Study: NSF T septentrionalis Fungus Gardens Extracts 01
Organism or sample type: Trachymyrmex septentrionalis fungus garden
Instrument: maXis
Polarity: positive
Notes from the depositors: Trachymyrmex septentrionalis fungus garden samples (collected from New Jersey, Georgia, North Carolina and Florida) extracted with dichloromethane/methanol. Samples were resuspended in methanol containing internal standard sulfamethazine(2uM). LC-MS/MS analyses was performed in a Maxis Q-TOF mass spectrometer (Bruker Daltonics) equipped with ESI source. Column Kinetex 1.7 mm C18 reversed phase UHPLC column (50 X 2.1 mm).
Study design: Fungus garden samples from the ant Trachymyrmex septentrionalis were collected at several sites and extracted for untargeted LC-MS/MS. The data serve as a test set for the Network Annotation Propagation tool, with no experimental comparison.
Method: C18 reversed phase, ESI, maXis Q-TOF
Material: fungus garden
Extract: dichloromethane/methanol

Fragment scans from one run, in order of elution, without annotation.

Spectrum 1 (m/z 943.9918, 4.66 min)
strong (>30%): 480.4711 943.9893
medium (5-30%): 261.0721 265.1068 289.0827 370.0836 374.1884 378.1670 383.0672 404.1209 406.2309 431.2436 433.4907 433.9767 439.2148 479.2721 501.1598 509.1608 524.1414 543.2908 589.0975 594.3113 597.0961 603.6442 621.1669 705.5193 707.0679 713.3268 732.6720 757.0822 799.2350 846.0019 847.2468 885.3769 902.0016 939.5641

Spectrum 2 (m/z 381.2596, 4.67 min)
strong (>30%): 381.2581
medium (5-30%): 185.0773 190.0482 199.0912 207.0674 213.0953 215.0670 224.8462 229.1263 242.0948 243.2140 261.0995 262.0081 264.1366 267.0985 279.0882 287.0514 330.1618 343.0528 347.2177 363.1283 365.0444 366.1432
weak (<5%): 257.0892

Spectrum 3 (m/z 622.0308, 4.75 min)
strong (>30%): 622.0276
medium (5-30%): 230.1536 243.0634 246.9948 250.0489 283.1287 290.9235 307.1380 313.1588 347.1867 367.1632 379.0584 394.1858 415.1079 424.2544 435.2541 437.2768 472.3528 488.1991 493.2526 494.1991 503.5451 509.1699 529.3090 529.6312 540.0043 540.2656 555.2225 571.1647 575.2509 577.2715 585.2009 587.2536 591.3174 619.2717 619.3193

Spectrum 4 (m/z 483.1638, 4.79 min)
strong (>30%): 320.1031 321.1055 483.1670
medium (5-30%): 179.0162 185.0432 196.0669 214.0623 234.0850 238.9600 239.1743 243.1022 255.0923 255.2042 283.1647 298.2635 299.1994 305.2069 309.1387 313.0919 315.2329 319.0945 322.1256 327.1639 329.2099 334.1460 337.1378 338.1912 339.2719 341.0820 346.1361 379.1029 392.2083 408.1046 428.2981 469.3243 480.2542

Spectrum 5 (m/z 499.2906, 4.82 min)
strong (>30%): 499.2858
medium (5-30%): 174.1403 188.0762 198.1421 216.1514 229.0005 229.1659 253.1598 257.1078 259.1255 259.1440 262.1055 269.1425 273.1242 277.0896 295.1637 309.1573 317.1483 319.2527 327.1168 345.1756 345.2104 366.2342 376.2708 377.8881 403.2910 421.2160 429.2560 437.3103 441.2176 457.0740 457.1191 459.1733 467.2192 483.3046 496.2754

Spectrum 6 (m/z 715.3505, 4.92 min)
strong (>30%): 715.3464
medium (5-30%): 179.0038 184.0151 201.0908 212.1057 235.1370 251.1702 287.1743 299.0532 301.1404 311.1931 333.1673 343.0541 345.0748 359.1683 361.1545 371.2224 377.1792 381.1143 406.9187 408.1024 414.6588 428.4599 429.1653 469.1951 493.9678 494.8028 543.2955 553.2968 557.7700 573.2598 576.8337 611.1274 625.8503 654.9046 713.3260

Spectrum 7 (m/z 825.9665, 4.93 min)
strong (>30%): 825.9706
medium (5-30%): 180.0272 219.1417 235.1214 243.1063 264.0891 271.0394 272.1383 283.0984 284.1253 295.1929 297.2378 321.0491 366.1566 396.2324 441.2017 445.2729 473.1714 475.1641 479.2380 488.2847 492.1511 495.0462 534.6154 573.0495 584.4308 588.0895 591.1796 596.2164 677.1066 689.0720 725.3266 733.1753 766.4525 791.1937 822.0260

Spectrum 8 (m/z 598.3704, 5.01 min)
strong (>30%): 184.0737
medium (5-30%): 211.1422 243.1693 243.2058 244.1323 256.1830 261.0257 273.1064 276.1027 278.1049 279.0921 284.1292 297.1957 305.1670 327.0881 344.1000 345.1828 354.2669 398.1517 419.0574 426.1476 430.1645 435.2019 448.3467 454.1829 463.2369 477.1479 478.2141 482.3268 498.2781 501.3178 527.3578 539.2642 543.2938 566.3470 582.3358

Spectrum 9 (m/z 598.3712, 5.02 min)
strong (>30%): 184.0753
medium (5-30%): 173.0253 189.1662 194.0803 228.9202 231.1108 245.1225 261.0670 292.0700 303.1469 311.1226 323.0935 335.2621 346.0877 347.1428 357.0825 367.1705 378.1444 379.1889 392.0103 392.0891 400.0350 402.1573 413.2615 443.7144 459.0071 469.1344 476.5286 493.2162 516.2936 525.2878 532.2888 543.2484 582.1364 595.2947 596.3651

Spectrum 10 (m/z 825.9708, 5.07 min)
strong (>30%): 184.0737 251.1119 265.1153 291.1528 296.0764 310.2318 312.1503 328.1846 330.0984 355.1381 361.0428 376.1351 405.1823 440.1047 444.1517 452.1931 486.0003 492.2757 517.2256 523.9991 531.1052 535.0554 546.1684 574.0469 591.6944 599.2380 613.3118 613.9645 667.6156 698.1787 707.3049 747.8699 797.1272 820.5714 822.0161 824.4110

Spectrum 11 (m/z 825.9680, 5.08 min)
strong (>30%): 825.9638
medium (5-30%): 184.0893 212.0832 291.1926 294.9520 318.7860 338.1092 387.2949 395.2390 406.2686 407.2820 437.2993 443.1174 453.1552 461.0185 497.2183 499.1637 501.2566 501.3120 513.0544 519.1771 574.2001 583.2543 584.1362 598.0761 599.1760 601.2614 624.1492 630.3745 641.3267 680.5826 691.0732 743.0240 822.0267 823.0246 823.4139

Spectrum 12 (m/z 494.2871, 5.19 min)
strong (>30%): 335.2568
medium (5-30%): 175.1429 189.1613 194.1272 198.1315 200.1559 216.0594 226.1249 228.1820 234.1415 235.1651 243.2144 245.1570 248.2007 260.1701 261.2221 265.0747 271.1399 279.2263 304.2624 305.2803 306.9764 307.0563 309.0367 315.1588 319.1814 321.2574 336.2598 343.0218 369.2186 391.2568 395.2604 411.2224 414.2610 466.1737 475.1363

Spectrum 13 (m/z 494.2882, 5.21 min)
strong (>30%): 335.2604
medium (5-30%): 178.1650 182.1308 191.1774 193.0906 196.0797 201.1680 203.1405 215.1414 219.2112 227.1398 229.1126 233.1339 241.1546 243.2062 243.9631 261.2288 272.1154 297.0544 317.2414 322.1460 332.9790 334.2193 336.2575 342.1147 343.2440 355.1952 365.2363 367.1291 393.0428 417.1744 465.2705 474.3160 491.2562 491.3193 492.3137

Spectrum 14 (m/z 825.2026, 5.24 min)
strong (>30%): 184.0708 203.1453 231.0984 266.1024 299.1132 425.1518 505.7213 513.3399 554.7483 576.2700 587.2188 822.0154
medium (5-30%): 241.9639 304.1428 345.0766 357.1392 383.2176 401.2239 406.1195 456.0334 469.2065 475.2592 483.2999 493.0811 497.1357 510.0404 559.2372 566.3029 573.7118 581.1263 599.0987 693.9924 695.9247 699.0630 707.3908 758.3227

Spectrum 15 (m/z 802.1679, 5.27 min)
strong (>30%): 519.1260
medium (5-30%): 497.1499 520.1237
weak (<5%): 247.2089 276.1320 293.0412 293.7364 330.1675 334.6839 355.0858 366.3116 373.0986 383.0174 385.1160 392.2085 437.1231 458.2504 459.1105 460.1110 467.1791 513.3331 521.1299 533.0632 597.0704 608.1887 608.7805 619.2505 632.7707 635.1630 635.2747 659.1041 738.3759 797.2871 799.3586 799.3951 800.3363

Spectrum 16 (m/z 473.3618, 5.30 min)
strong (>30%): 473.3588
medium (5-30%): 177.1637 189.1631 191.1812 192.9521 199.1117 207.1751 209.1851 211.1172 211.1443 217.1588 217.2043 220.1765 221.0521 221.1143 229.1715 240.1616 247.1688 259.2041 269.1486 269.2237 272.2230 277.1092 283.2113 285.2279 289.2137 297.1869 307.1419 317.1730 319.2267 327.1669 371.2620 424.3423 444.3741 455.3569 471.2644

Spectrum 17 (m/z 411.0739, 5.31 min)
strong (>30%): 325.0031 343.0164 379.0371
medium (5-30%): 176.0658 183.1111 212.0769 215.1016 218.0872 232.0643 245.1283 263.0233 263.0566 270.1330 282.1504 283.2461 289.2021 296.9734 302.0542 305.0303 315.1520 327.0045 327.3072 331.0054 332.0098 333.1663 339.2134 339.8676 343.8101 359.1252 361.0284 385.0450 389.0784 394.2230 407.2048 409.1736 409.2474

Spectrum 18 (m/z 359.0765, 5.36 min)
strong (>30%): 313.0381 314.0343 328.0561 344.0554
medium (5-30%): 193.1300 195.0470 198.1393 201.0542 210.1409 211.1303 215.0375 224.9715 246.1026 257.1848 262.0899 268.9863 271.0603 272.1074 277.0878 277.2172 283.1084 285.0953 286.0052 301.0357 313.9938 315.0392 327.0124 327.0565 328.0206 329.0301 329.0671 329.1122 330.0359 343.0456 343.1049 345.0578

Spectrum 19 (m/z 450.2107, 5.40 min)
strong (>30%): 188.1412 390.1884 450.2103
medium (5-30%): 179.1026 184.0812 193.0753 207.0260 210.1250 223.0996 233.1162 246.9833 247.0904 262.9740 269.1243 273.0828 274.9728 277.0492 286.1051 321.1171 321.2120 330.1670 337.2076 339.2602 350.2540 354.2148 380.1645 389.0510 391.2056 396.1332 413.2836 417.1821 418.2119 419.2545 430.9065 435.0750 447.2399

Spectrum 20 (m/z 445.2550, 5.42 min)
strong (>30%): 188.1418
medium (5-30%): 189.1508 199.0404 202.1313 213.1663 237.2592 246.0329 253.0769 253.1551 257.1059 259.1690 263.1743 268.0663 276.8761 285.2078 291.1680 297.1819 312.0704 313.2171 315.1809 326.8462 330.2060 333.1602 349.1839 350.8979 364.9292 367.1815 373.2497 375.2318 381.2775 397.1490 407.3410 419.2204 425.1145 443.1819
weak (<5%): 387.1389

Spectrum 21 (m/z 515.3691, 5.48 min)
strong (>30%): 515.3762
medium (5-30%): 181.0155 189.1206 191.1400 200.0488 213.0866 213.1684 225.1645 249.1218 255.1972 261.1781 262.0242 289.2126 295.1203 307.0769 311.2349 315.2221 322.8448 332.1645 345.2035 360.1108 369.1897 386.9503 389.3051 395.2914 397.2037 425.3076 433.0817 454.2194 457.0757 458.2731 465.3212 487.2381 512.3116 513.2823 513.3450

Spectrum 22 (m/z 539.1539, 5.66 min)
strong (>30%): 184.0736 416.2044 476.2316 477.2230 536.2436
medium (5-30%): 191.0961 211.1470 215.1562 217.0866 218.0855 231.1064 232.1760 236.1377 241.1294 252.2447 295.1004 296.1708 299.1406 309.1748 324.2001 336.9433 341.1249 355.0638 356.1842 363.0234 375.2707 395.4811 424.4837 427.0398 453.9562 454.9422 495.2419 496.1997 536.3270 537.3236 539.1574

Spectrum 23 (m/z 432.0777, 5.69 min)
strong (>30%): 324.9992 343.0091 361.0207 379.0320
medium (5-30%): 184.0735 187.0272 199.1481 201.1602 219.1144 221.0056 235.1750 255.1409 261.0317 263.0958 263.1464 264.1017 287.1261 289.0374 294.9901 311.0822 313.1688 314.7424 315.1565 323.0245 326.0099 349.0276 360.1768 361.2991 362.0288 362.1537 368.2928 380.0384 384.0501 390.1373 393.3055 415.3225

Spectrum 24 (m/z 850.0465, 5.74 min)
strong (>30%): 808.0007
medium (5-30%): 355.0823 561.1338 808.9979
weak (<5%): 171.1207 193.1008 350.8326 387.1953 409.1823 430.6777 441.1500 461.1209 471.1226 486.1250 505.4780 545.1877 562.1483 592.2519 675.9886 808.1384 810.0052 811.3361 850.0439

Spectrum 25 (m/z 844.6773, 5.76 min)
strong (>30%): 561.1376
medium (5-30%): 273.0753 355.0771 415.1045 501.1168 539.1569 562.1400 803.1310 804.1386 807.9882 821.1189
weak (<5%): 296.0584 327.1929 339.0186 356.0754 373.1918 394.2053 399.1084 502.1197 516.2392 538.8217 540.1800 605.3134 665.3176 670.0691 699.0992 705.4904 745.1686 767.6032 771.4324 783.3476 808.9504 822.1230 822.9980 823.1472 841.4071

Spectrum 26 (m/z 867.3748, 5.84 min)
strong (>30%): 453.1680
medium (5-30%): 184.0716 309.1680 324.0579 437.1950 454.1692 455.1714 456.1787
weak (<5%): 185.0766 203.1437 208.0706 223.1419 251.0856 255.1040 257.1022 266.8235 331.1910 338.8976 362.0601 387.2648 406.1582 407.2203 412.0815 460.0224 491.0181 507.1438 509.1344 537.4335 580.2985 597.1201 621.3569 630.0732 670.4269 685.0165 790.4962 808.3466

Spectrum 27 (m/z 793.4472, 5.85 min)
strong (>30%): 437.1917
medium (5-30%): 184.0762 379.2481 380.2460 438.1935
weak (<5%): 195.0995 217.1822 221.1884 245.1754 263.2323 265.1182 307.1883 325.2128 351.7975 380.1994 381.2254 399.1872 434.9850 436.6815 437.2510 439.1989 447.1985 450.1599 452.0846 481.1294 534.7919 564.7192 569.2999 625.2936 634.2715 641.2656 645.1565 673.1993 704.7198 791.0237 793.4389

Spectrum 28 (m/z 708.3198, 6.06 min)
strong (>30%): 648.3049 708.3171
medium (5-30%): 179.1797 184.0708 185.0794 266.1903 266.8858 270.0099 274.1216 285.0627 312.0916 337.1053 338.1167 357.9992 379.2052 381.1440 381.2602 393.2611 394.2898 423.1780 468.2350 499.2760 503.2974 513.6715 528.2514 537.4861 538.4903 546.1025 552.2592 578.9836 588.2783 593.3874 610.9484 633.7018 649.2972 650.3161

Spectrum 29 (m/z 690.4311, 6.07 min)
strong (>30%): 184.0735
medium (5-30%): 185.1291 195.1443 265.1168 266.1856 267.1958 277.1379 290.1779 302.2345 315.0752 315.9828 323.1600 325.1057 337.1033 338.1042 347.1241 349.2114 370.9210 391.2003 402.7022 457.3048 475.2013 479.2449 491.2525 519.3420 527.3395 531.6152 553.1570 561.1375 617.2341 633.5105 644.7727 645.3366 652.1716 657.4060 690.4293

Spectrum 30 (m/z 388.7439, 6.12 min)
strong (>30%): 184.0734 264.2421 313.1723
medium (5-30%): 177.0519 185.0781 192.9973 208.9844 225.0213 226.1284 245.1835 253.1964 261.2203 267.1257 271.1533 277.0825 294.2156 309.1183 309.2329 314.1802 321.2343 323.1773 329.0656 331.2203 342.1373 361.3511 372.0736 373.2418 380.2423

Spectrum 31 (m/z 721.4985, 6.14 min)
strong (>30%): 184.0732 549.4896 550.4879
medium (5-30%): 207.2074 223.0420 238.0894 269.2557 281.0147 291.2196 299.2669 301.1092 305.0222 325.2751 347.1601 365.1245 370.1621 393.1226 422.1823 425.2516 526.3231 547.2863 551.5038 552.5167 556.2615 582.6167 600.1946 657.9526 683.3815 688.8200 718.3475 719.3561
weak (<5%): 337.2729 510.6882 543.2593 648.9956 702.3805

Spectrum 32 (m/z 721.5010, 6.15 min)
strong (>30%): 184.0759 549.4914 550.4910 551.5021
medium (5-30%): 225.2326 227.1494 243.9512 246.9171 251.2350 255.0669 278.9933 279.0582 295.2375 300.1729 300.2834 340.1621 342.0885 349.0851 363.2079 367.2769 381.2620 402.3199 427.2228 474.1888 492.0107 497.2347 502.6505 520.1580 551.1794 552.5054 627.7993 634.3387 648.3099 655.2350 677.8226 681.2271

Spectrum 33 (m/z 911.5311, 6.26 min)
strong (>30%): 215.1272 313.2729 453.3584 911.5330
medium (5-30%): 184.0724 185.1126 239.2397 247.0958 295.6758 309.1438 314.2730 315.2845 454.3579 454.3856 471.3712 495.1785 537.3953 555.4005 573.2761 587.4265 589.2573 622.2424 655.2491 699.4476 700.4325 700.4797 749.4852 805.1794 836.2593 843.9786 847.3372 861.4948 879.5006 891.6014 908.5743 909.5662

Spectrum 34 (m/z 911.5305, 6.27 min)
strong (>30%): 215.1282 313.2769 314.2772 453.3549 911.5333
medium (5-30%): 184.0704 247.0917 273.0307 295.1914 303.1973 388.2375 403.7068 413.1949 427.1550 429.1946 431.1213 437.8702 471.3685 527.3793 537.3842 556.4097 587.4192 588.4271 602.1386 652.1505 699.4384 709.1545 717.4725 749.4800 768.6201 779.1152 829.8992 830.5238 861.4996 872.0196 908.5234

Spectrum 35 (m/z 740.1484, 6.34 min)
strong (>30%): 349.2387 549.4861 551.5006 599.5050
medium (5-30%): 184.0728 263.0751 266.1456 297.2498 307.2277 325.2746 337.2789 353.2265 373.1675 390.1330 399.2029 432.1380 451.2406 479.3132 485.1644 501.6939 526.2451 550.4755 552.5000 555.8220 556.7141 567.2043 587.1908 652.3449 668.1919 681.3580 684.3018 685.3332 695.2247 705.3727 737.4969 738.4139

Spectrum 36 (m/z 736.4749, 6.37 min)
strong (>30%): 184.0728
medium (5-30%): 186.0789 270.9787 366.2586 367.2143 536.2014 549.4907 550.4835 686.4418 687.4327 733.4539 734.3311
weak (<5%): 219.0658 271.0665 272.9802 319.2086 342.1874 350.6863 380.2907 387.2332 395.1773 402.2362 425.2273 427.1757 441.2087 500.7888 510.3132 519.3201 551.4925 563.5002 569.2982 664.4001 674.3163 688.4316 693.6547 704.4418

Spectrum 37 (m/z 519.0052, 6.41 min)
strong (>30%): 184.0708 337.2809
medium (5-30%): 217.0699 224.1091 254.9272 262.2606 262.9538 273.2320 274.9983 301.1401 313.2730 316.1987 347.2164 368.9735 373.3210 377.9799 391.6791 394.3557 395.4781 395.9785 404.2027 408.1398 421.3208 424.4698 424.9883 439.8297 442.4907 451.4900 458.1860 459.2447 460.2927 465.1994 479.3336 499.2406 509.9102 517.3063

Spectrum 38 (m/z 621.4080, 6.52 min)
strong (>30%): 205.1216 215.1089 291.2683 305.2113 355.2661 369.0670 415.3157 429.3325 457.3320 474.3701
medium (5-30%): 193.0854 217.1178 229.1997 235.1291 249.1514 249.2541 267.0907 269.1454 292.2880 295.1807 315.1942 322.1365 373.1589 387.3281 393.3188 404.7463 441.3250 443.2491 449.1465 459.1219 475.1864 483.2172 521.3028 525.2627 536.2697 586.3755

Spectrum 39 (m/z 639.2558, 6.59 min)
strong (>30%): 196.9527 201.1606 206.0834 224.0805 251.0995 285.1833 340.2625 341.2084 364.3252 436.1886 454.1819 462.0479 511.3595 515.2084 533.2069 545.2242 561.2217 563.1996 580.2354 589.2202 593.2271 605.3891 621.2385 622.2458 623.2711 636.3668 636.4120 637.3675
medium (5-30%): 312.1694 313.2743 335.1767 408.2748 501.1403 552.1967 564.2308 637.4420

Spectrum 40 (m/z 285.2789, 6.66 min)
strong (>30%): 181.0500
medium (5-30%): 199.0172 209.1207 213.0804 215.0943 230.9745 235.0765 243.1038 244.1094 257.1212 267.0993
weak (<5%): 182.0492 183.0452 184.1718 220.9788 269.3299
